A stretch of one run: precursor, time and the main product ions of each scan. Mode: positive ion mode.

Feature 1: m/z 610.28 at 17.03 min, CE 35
195.10 : 17; 236.15 : 9; 365.20 : 13; 368.16 : 12; 397.21 : 96; 398.22 : 25; 436.10 : 14; 448.18 : 100; 449.19 : 24; 577.22 : 24

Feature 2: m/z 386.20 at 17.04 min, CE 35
115.10 : 10; 162.98 : 9; 236.89 : 25; 258.17 : 13; 258.93 : 26; 294.39 : 10; 294.99 : 100; 367.98 : 21; 368.85 : 36; 374.24 : 8

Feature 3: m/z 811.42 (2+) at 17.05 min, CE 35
666.06 : 23; 680.04 : 70; 680.90 : 14; 723.01 : 10; 736.58 : 100; 737.47 : 20; 788.02 : 17; 1164.48 : 18; 1165.49 : 15; 1221.48 : 10

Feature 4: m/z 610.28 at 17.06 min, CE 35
195.14 : 18; 365.22 : 14; 368.17 : 13; 397.21 : 95; 398.26 : 23; 436.17 : 14; 448.21 : 100; 449.26 : 26; 577.20 : 27; 578.38 : 11

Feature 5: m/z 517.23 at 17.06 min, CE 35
157.98 : 7; 183.25 : 7; 223.17 : 32; 355.33 : 32; 385.13 : 100; 444.00 : 8; 453.23 : 13; 481.41 : 8; 499.16 : 11; 499.88 : 10

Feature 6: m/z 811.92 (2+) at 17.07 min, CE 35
666.15 : 21; 680.12 : 61; 680.94 : 44; 722.75 : 16; 736.72 : 100; 737.38 : 52; 788.88 : 16; 1164.54 : 15; 1165.52 : 27; 1222.52 : 14

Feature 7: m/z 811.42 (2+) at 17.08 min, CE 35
665.75 : 13; 666.41 : 15; 680.03 : 58; 680.93 : 13; 723.01 : 11; 736.54 : 100; 737.39 : 20; 788.05 : 15; 1164.47 : 19; 1165.49 : 13

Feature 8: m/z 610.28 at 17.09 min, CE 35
195.21 : 20; 236.22 : 8; 365.17 : 12; 368.22 : 10; 397.21 : 98; 398.18 : 24; 436.09 : 13; 448.21 : 100; 449.20 : 23; 577.19 : 24

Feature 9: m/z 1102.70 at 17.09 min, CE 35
485.28 : 17; 486.27 : 20; 608.27 : 13; 647.17 : 22; 648.27 : 29; 665.28 : 76; 666.32 : 100; 892.38 : 13; 1044.43 : 37; 1084.50 : 41

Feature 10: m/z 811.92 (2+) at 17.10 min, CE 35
666.13 : 20; 666.99 : 20; 680.22 : 84; 680.86 : 43; 723.05 : 31; 736.75 : 100; 737.45 : 90; 788.65 : 34; 1165.45 : 30; 1222.52 : 19

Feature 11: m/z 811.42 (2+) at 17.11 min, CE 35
666.07 : 25; 679.80 : 42; 680.46 : 40; 722.64 : 18; 736.56 : 100; 737.46 : 13; 788.45 : 12; 1164.45 : 23; 1165.45 : 12; 1222.51 : 10

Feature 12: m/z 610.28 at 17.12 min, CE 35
195.19 : 18; 236.19 : 8; 365.22 : 15; 368.12 : 12; 397.23 : 100; 398.24 : 23; 436.08 : 13; 448.20 : 96; 449.21 : 22; 577.22 : 24

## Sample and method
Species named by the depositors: Spinacia oleracea
MS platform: LTQ-FT (Thermo Fisher Scientific)
Run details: tissue: leaf; cultivar: Kurohaminstarland; treatment: normal film
Repository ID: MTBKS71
